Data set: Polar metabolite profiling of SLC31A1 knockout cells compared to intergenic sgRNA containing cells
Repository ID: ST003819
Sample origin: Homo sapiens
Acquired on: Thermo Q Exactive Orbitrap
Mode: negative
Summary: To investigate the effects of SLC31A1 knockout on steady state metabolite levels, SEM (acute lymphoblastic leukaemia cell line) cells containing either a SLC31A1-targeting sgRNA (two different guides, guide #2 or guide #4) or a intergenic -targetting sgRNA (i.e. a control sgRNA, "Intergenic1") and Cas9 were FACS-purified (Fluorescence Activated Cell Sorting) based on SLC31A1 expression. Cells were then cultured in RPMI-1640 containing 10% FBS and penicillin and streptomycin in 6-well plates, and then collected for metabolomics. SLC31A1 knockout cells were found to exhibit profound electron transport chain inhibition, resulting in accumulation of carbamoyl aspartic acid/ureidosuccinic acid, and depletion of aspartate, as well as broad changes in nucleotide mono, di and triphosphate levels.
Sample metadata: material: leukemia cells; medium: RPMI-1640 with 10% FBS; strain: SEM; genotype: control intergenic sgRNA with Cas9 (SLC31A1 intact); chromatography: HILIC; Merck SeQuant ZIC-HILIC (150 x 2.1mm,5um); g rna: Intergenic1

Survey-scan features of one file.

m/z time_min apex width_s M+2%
94.981 14.36 9.2e6 26 -
94.981 14.72 8.6e6 5 -
94.981 14.80 8.9e6 47 -
194.906 14.82 5.3e6 142 1
116.928 14.86 1.7e6 65 -
94.981 15.36 8.7e6 14 -
238.892 15.56 2.9e6 17 -
406.903 15.66 1.9e6 81 -
410.960 15.82 5.3e6 20 8
94.981 15.90 9.1e6 32 -
94.981 16.28 8.7e6 13 -
232.925 16.36 1.8e6 124 -
94.981 16.84 8.5e6 5 -
94.981 16.92 9.2e6 10 -
94.981 17.00 8.6e6 7 -
94.981 17.14 9.2e6 6 4
94.981 17.51 9.0e6 22 -
100.985 18.09 8.5e6 28 -
80.012 18.09 2.2e6 8 -
162.960 18.12 7.2e7 20 1
334.896 18.12 3.5e7 16 2
400.868 18.12 3.3e7 16 2
294.904 18.12 3.0e7 17 2
122.967 18.12 2.6e7 22 1
188.939 18.12 2.4e7 20 2
268.924 18.12 1.9e7 17 2
347.886 18.12 8.6e6 14 -
506.832 18.12 8.0e6 15 4
367.882 18.12 7.3e6 14 -
546.824 18.12 3.8e6 15 -
202.953 18.12 2.2e6 18 -
228.932 18.14 6.1e7 20 2
440.860 18.14 1.3e7 16 3
166.957 18.14 7.9e6 22 -
612.799 18.14 6.1e6 15 3
206.950 18.14 3.5e6 21 -
824.729 18.14 3.4e6 16 6
312.914 18.14 3.2e6 18 -
184.968 18.14 2.6e6 23 -
718.764 18.14 2.1e6 22 4
930.694 18.14 1.5e6 15 -
140.978 18.16 3.9e6 23 -
145.984 18.16 1.9e6 22 -
80.012 18.22 2.2e6 8 -
244.906 18.43 2.1e6 12 7
178.934 18.45 1.6e6 14 7
204.913 18.47 2.5e6 14 8
94.981 18.49 5.1e6 10 -
138.942 18.51 1.8e6 21 -
94.981 18.57 5.0e6 4 -
220.887 18.60 2.9e6 18 14
116.959 18.64 5.0e6 21 7
160.949 18.64 1.8e6 22 9
139.976 18.64 1.5e6 12 -
95.986 18.66 2.2e6 21 -
236.861 18.66 2.0e6 15 21
94.981 18.96 5.8e6 42 -
94.981 19.41 6.0e6 15 -
172.958 19.41 3.0e6 25 -
94.981 19.45 5.6e6 5 -
94.981 19.76 6.0e6 5 -
94.981 19.80 6.0e6 10 -
172.958 19.82 3.8e6 24 -
